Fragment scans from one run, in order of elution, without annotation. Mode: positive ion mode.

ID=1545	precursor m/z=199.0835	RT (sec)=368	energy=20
Peak,mass,abundance
1,142.0865,3535
2,156.0633,7144
3,171.0869,10000

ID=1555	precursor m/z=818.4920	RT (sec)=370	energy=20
Peak,mass,abundance
1,413.3788,2164
2,520.3411,10000
3,521.3412,2773
4,522.3525,4353
5,589.4127,2659
6,818.4889,3406

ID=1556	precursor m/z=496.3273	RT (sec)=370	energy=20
Peak,mass,abundance
1,86.0966,397
2,104.1072,6963
3,105.1106,356
4,184.0727,10000
5,185.0761,504
6,478.3297,615
7,494.3235,288

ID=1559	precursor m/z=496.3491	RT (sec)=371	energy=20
Peak,mass,abundance
1,86.0964,354
2,104.1073,6802
3,105.1108,408
4,184.0729,10000
5,185.0762,598
6,313.2740,203
7,478.3305,604
8,494.3242,299

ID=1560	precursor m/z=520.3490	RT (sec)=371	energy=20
Peak,mass,abundance
1,86.0965,317
2,104.1073,7144
3,105.1105,341
4,184.0729,10000
5,185.0762,450
6,258.1098,206
7,502.3297,393
8,504.3467,268

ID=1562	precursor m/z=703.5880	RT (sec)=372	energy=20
Peak,mass,abundance
1,184.0729,10000
2,185.0765,629
3,685.4246,366
4,701.5621,1040

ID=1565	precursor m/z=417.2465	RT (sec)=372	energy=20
Peak,mass,abundance
1,300.1414,10000

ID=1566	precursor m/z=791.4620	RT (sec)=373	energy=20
Peak,mass,abundance
1,89.0600,2717
2,184.0717,6436
3,496.3406,10000
4,788.6086,5444
5,789.6143,5015

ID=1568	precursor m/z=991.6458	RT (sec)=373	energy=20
Peak,mass,abundance
1,496.3409,10000
2,497.3419,2433
3,524.3706,4141
4,989.6569,5519

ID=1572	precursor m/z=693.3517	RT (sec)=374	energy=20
Peak,mass,abundance
1,89.0605,5220
2,184.0714,4763
3,464.2815,10000
4,482.2978,5269

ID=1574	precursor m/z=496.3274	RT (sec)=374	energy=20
Peak,mass,abundance
1,86.0964,375
2,104.1072,7129
3,105.1106,403
4,184.0727,10000
5,185.0759,551
6,478.3297,583
7,494.3250,275

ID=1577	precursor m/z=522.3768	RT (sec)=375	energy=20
Peak,mass,abundance
1,86.0967,318
2,104.1074,6943
3,105.1107,378
4,184.0730,10000
5,185.0758,526
6,258.1092,205
7,502.3299,298
8,520.3409,4949

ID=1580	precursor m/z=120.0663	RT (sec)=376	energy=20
Peak,mass,abundance
1,120.0666,10000

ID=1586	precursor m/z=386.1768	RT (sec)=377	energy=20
Peak,mass,abundance
1,386.1708,10000

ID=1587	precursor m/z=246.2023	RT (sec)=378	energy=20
Peak,mass,abundance
1,246.2047,10000

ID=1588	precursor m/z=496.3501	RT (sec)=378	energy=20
Peak,mass,abundance
1,86.0965,358
2,104.1073,6997
3,105.1106,373
4,184.0729,10000
5,185.0761,514
6,478.3300,653
7,494.3249,288

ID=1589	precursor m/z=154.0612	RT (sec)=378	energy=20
Peak,mass,abundance
1,112.0506,10000

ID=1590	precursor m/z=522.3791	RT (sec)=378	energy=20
Peak,mass,abundance
1,86.0967,309
2,104.1072,7124
3,105.1105,326
4,184.0728,10000
5,185.0762,554
6,502.3302,228
7,520.3397,4749

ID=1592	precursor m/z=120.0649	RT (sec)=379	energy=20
Peak,mass,abundance
1,120.0658,10000

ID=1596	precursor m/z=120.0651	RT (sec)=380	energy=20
Peak,mass,abundance
1,120.0660,10000

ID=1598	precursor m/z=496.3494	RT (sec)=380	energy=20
Peak,mass,abundance
1,86.0965,349
2,104.1074,6548
3,105.1108,350
4,184.0729,10000
5,185.0763,528
6,258.1098,206
7,478.3303,592
8,494.3240,275

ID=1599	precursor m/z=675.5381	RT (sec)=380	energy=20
Peak,mass,abundance
1,184.0727,10000
2,675.5444,4966

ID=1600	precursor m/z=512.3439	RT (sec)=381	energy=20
Peak,mass,abundance
1,104.1076,10000
2,184.0728,9368
3,494.3247,948
4,510.3555,6449

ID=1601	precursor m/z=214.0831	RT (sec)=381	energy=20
Peak,mass,abundance
1,121.0883,2200
2,122.0967,1456
3,136.0760,7241
4,137.0809,1015
5,150.0903,839
6,151.0985,10000
7,152.1031,1002

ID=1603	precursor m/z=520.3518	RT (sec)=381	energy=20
Peak,mass,abundance
1,86.0966,340
2,104.1073,7607
3,105.1107,372
4,184.0728,10000
5,185.0763,523
6,502.3300,428
7,504.3463,218

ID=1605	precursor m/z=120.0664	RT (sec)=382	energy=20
Peak,mass,abundance
1,103.0645,4050
2,120.0653,10000

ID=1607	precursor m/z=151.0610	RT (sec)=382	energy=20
Peak,mass,abundance
1,136.0749,10000

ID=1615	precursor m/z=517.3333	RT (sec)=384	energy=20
Peak,mass,abundance
1,86.0966,359
2,104.1073,8325
3,105.1109,252
4,184.0730,10000
5,185.0768,253
6,258.1107,268
7,502.3291,854

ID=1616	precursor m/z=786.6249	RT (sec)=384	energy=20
Peak,mass,abundance
1,184.0730,10000
2,185.0755,848
3,414.2993,1312
4,432.3146,705
5,783.5756,653
6,784.5858,5786

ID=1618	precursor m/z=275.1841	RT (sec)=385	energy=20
Peak,mass,abundance
1,274.2388,10000

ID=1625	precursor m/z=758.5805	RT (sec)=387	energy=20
Peak,mass,abundance
1,184.0730,7188
2,185.0750,503
3,756.5499,286
4,758.5714,10000

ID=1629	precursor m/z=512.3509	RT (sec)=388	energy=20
Peak,mass,abundance
1,104.1075,8321
2,184.0736,10000
3,510.3560,6254
4,510.3895,1669

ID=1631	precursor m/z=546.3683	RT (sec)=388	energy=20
Peak,mass,abundance
1,104.1073,7993
2,184.0730,10000
3,185.0774,574
4,544.3397,9712

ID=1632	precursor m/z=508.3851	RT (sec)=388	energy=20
Peak,mass,abundance
1,104.1077,10000
2,184.0727,7344

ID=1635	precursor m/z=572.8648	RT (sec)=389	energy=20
Peak,mass,abundance
1,104.1074,8100
2,570.3535,10000
3,571.3594,6700

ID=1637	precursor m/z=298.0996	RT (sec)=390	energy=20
Peak,mass,abundance
1,87.0438,5703
2,129.0549,3157
3,136.0622,10000
4,255.1112,5747

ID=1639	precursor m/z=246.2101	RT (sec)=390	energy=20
Peak,mass,abundance
1,246.2056,10000

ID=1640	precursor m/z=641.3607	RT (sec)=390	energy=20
Peak,mass,abundance
1,414.3010,9927
2,432.3130,8037
3,448.3091,10000
4,624.3382,7578
5,626.3534,6646

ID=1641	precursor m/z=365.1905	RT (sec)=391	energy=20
Peak,mass,abundance
1,86.0962,6382
2,128.1070,10000
3,245.1472,6704
4,281.1527,2842
5,365.1898,3628

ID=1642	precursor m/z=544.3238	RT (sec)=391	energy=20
Peak,mass,abundance
1,104.1075,9668
2,105.1102,669
3,184.0728,10000
4,542.3221,1395

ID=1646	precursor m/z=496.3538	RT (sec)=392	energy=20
Peak,mass,abundance
1,86.0966,416
2,104.1072,7204
3,105.1106,394
4,184.0727,10000
5,185.0763,594
6,478.3294,644
7,494.3250,283

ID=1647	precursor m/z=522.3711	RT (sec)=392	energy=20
Peak,mass,abundance
1,86.0967,312
2,104.1072,7207
3,105.1106,402
4,184.0727,10000
5,185.0760,507
6,502.3299,246
7,504.3452,219
8,506.3596,234
9,520.3406,4927

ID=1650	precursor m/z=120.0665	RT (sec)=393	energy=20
Peak,mass,abundance
1,120.0655,10000

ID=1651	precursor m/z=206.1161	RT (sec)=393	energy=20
Peak,mass,abundance
1,206.1170,10000

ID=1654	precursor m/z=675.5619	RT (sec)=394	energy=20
Peak,mass,abundance
1,184.0731,10000
2,185.0770,722

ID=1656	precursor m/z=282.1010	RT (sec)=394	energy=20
Peak,mass,abundance
1,73.0281,10000
2,282.0983,8413

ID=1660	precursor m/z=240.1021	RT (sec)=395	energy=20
Peak,mass,abundance
1,240.1016,10000

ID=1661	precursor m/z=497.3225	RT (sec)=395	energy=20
Peak,mass,abundance
1,86.0966,448
2,104.1072,7460
3,105.1105,402
4,184.0727,10000
5,185.0763,479
6,478.3294,744
7,479.3335,201

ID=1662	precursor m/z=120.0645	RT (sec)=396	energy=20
Peak,mass,abundance
1,120.0659,10000

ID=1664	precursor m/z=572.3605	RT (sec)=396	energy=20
Peak,mass,abundance
1,104.1078,10000
2,565.3524,7603
3,570.3552,9497

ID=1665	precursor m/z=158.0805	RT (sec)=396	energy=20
Peak,mass,abundance
1,72.0811,10000

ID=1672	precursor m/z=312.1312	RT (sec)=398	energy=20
Peak,mass,abundance
1,91.0537,2246
2,180.0875,10000

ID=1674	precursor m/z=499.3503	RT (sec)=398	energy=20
Peak,mass,abundance
1,86.0965,403
2,104.1072,6084
3,105.1106,1150
4,124.9998,217
5,184.0728,6685
6,185.0760,1234
7,186.0771,302
8,478.3301,203
9,479.3324,569
10,496.3401,3748
11,497.3439,10000
12,499.3495,336

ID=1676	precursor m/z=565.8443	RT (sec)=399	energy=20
Peak,mass,abundance
1,184.0709,10000

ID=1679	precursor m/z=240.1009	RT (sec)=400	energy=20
Peak,mass,abundance
1,240.1016,10000

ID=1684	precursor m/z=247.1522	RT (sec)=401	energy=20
Peak,mass,abundance
1,246.2061,10000

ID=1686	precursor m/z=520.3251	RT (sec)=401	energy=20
Peak,mass,abundance
1,86.0963,418
2,104.1072,8193
3,105.1107,387
4,184.0728,10000
5,185.0755,518
6,258.1087,234
7,502.3307,491
8,504.3450,250

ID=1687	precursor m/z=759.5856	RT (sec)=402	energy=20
Peak,mass,abundance
1,184.0728,10000
2,185.0753,399

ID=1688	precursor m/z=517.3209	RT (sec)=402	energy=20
Peak,mass,abundance
1,86.0970,447
2,104.1074,9219
3,105.1107,297
4,184.0728,10000
5,185.0766,282
6,258.1106,276
7,337.2737,231
8,464.2820,228
9,502.3287,1006

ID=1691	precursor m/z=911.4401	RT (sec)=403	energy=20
Peak,mass,abundance
1,496.3432,3528
2,911.4337,10000

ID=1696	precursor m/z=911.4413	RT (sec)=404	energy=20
Peak,mass,abundance
1,496.3406,2104
2,911.4332,10000

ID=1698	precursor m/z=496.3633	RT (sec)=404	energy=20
Peak,mass,abundance
1,86.0964,394
2,104.1072,7807
3,105.1106,417
4,184.0727,10000
5,185.0763,582
6,258.1088,223
7,313.2720,206
8,478.3300,675
9,494.3248,271

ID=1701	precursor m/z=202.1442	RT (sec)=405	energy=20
Peak,mass,abundance
1,88.0399,10000

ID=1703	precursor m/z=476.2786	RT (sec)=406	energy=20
Peak,mass,abundance
1,287.2340,8877
2,337.2725,10000

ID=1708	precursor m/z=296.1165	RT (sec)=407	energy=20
Peak,mass,abundance
1,87.0443,10000
2,129.0540,4543
3,136.0609,7637
4,296.1138,6123

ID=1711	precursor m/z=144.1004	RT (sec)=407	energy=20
Peak,mass,abundance
1,98.0608,10000

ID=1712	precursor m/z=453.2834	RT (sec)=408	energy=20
Peak,mass,abundance
1,155.0109,6802
2,337.2738,10000
3,339.2881,5195
4,417.2406,6255
5,419.2584,5869

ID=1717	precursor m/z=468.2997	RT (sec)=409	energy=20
Peak,mass,abundance
1,104.1070,9363
2,184.0723,10000
3,414.3002,6390
4,415.2998,3494

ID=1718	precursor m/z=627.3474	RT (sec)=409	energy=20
Peak,mass,abundance
1,414.3010,10000
2,415.3040,3811
3,432.3112,3545
4,450.3204,3223
5,621.4006,3252

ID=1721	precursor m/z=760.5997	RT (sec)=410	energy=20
Peak,mass,abundance
1,184.0727,8208
2,185.0768,382
3,758.5687,10000

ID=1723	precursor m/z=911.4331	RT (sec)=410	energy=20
Peak,mass,abundance
1,496.3399,4060
2,911.4399,10000

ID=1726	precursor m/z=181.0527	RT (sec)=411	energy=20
Peak,mass,abundance
1,69.0333,10000

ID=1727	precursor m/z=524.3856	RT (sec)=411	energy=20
Peak,mass,abundance
1,86.0963,440
2,104.1073,9153
3,105.1108,594
4,184.0727,10000
5,185.0762,655
6,258.1105,259
7,504.3442,402
8,506.3616,532
9,521.3455,404
10,522.3553,7844

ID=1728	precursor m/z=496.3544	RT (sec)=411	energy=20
Peak,mass,abundance
1,86.0963,451
2,104.1071,8083
3,105.1107,430
4,124.9994,218
5,184.0725,10000
6,185.0759,557
7,258.1088,243
8,313.2726,204
9,478.3289,652
10,479.3327,219
11,494.3240,308

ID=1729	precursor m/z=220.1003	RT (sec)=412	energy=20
Peak,mass,abundance
1,88.0400,10000

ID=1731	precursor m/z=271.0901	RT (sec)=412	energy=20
Peak,mass,abundance
1,139.0498,10000

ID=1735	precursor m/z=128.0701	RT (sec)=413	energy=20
Peak,mass,abundance
1,100.0758,10000

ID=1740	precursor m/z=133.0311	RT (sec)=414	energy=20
Peak,mass,abundance
1,73.0646,8018
2,86.0602,10000

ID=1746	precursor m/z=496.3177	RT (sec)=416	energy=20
Peak,mass,abundance
1,86.0965,440
2,104.1073,8202
3,105.1107,410
4,184.0728,10000
5,185.0767,492
6,258.1102,228
7,478.3301,743
8,494.3237,312

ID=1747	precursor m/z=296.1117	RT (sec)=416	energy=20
Peak,mass,abundance
1,87.0449,6045
2,129.0543,6392
3,136.0622,10000

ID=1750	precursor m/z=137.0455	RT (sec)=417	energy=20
Peak,mass,abundance
1,110.0353,2917
2,137.0454,10000

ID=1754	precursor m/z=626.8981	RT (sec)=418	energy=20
Peak,mass,abundance
1,414.3000,10000
2,620.8924,7783

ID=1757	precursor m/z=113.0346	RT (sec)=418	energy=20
Peak,mass,abundance
1,86.0601,10000

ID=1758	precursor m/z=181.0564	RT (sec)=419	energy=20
Peak,mass,abundance
1,69.0336,10000

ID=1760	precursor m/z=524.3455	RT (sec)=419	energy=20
Peak,mass,abundance
1,86.0966,447
2,104.1072,9042
3,105.1104,715
4,184.0727,10000
5,185.0754,697
6,504.3426,386
7,506.3629,516
8,521.3430,364
9,522.3554,8189

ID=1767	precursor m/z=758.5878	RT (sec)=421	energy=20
Peak,mass,abundance
1,137.0458,263
2,184.0727,10000
3,185.0774,418
4,738.9683,342
5,739.4697,309
6,756.5571,486

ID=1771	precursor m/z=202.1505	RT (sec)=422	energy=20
Peak,mass,abundance
1,88.0396,10000
2,98.0966,4829
3,144.1023,7505

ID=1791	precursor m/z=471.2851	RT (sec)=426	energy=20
Peak,mass,abundance
1,155.0107,3435
2,313.2744,7183
3,393.2403,10000

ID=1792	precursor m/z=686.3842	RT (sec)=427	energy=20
Peak,mass,abundance
1,184.0741,10000
2,414.3013,6567
3,432.3151,5234

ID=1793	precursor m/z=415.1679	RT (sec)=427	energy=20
Peak,mass,abundance
1,120.0799,8564
2,162.0909,9741
3,253.1179,6519
4,295.1304,10000
5,415.1693,6870

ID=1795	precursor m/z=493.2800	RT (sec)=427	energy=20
Peak,mass,abundance
1,86.0963,492
2,104.1075,8687
3,184.0729,10000
4,185.0754,304
5,188.0698,363
6,247.1446,591
7,258.1092,270
8,313.2747,251
9,478.3312,905
10,493.2820,279

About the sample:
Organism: Homo sapiens
Acquired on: Bruker Impact II QqTOF
This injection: clinical group: compensated NAFLD-related cirrhosis; material: serum; method: HILIC; SeQuant ZIC-pHILIC Column; Bruker Impact II QqTOF; chromatography: HILIC; SeQuant ZIC-pHILIC Column
Project: Cirrhosis-related metabolomics study
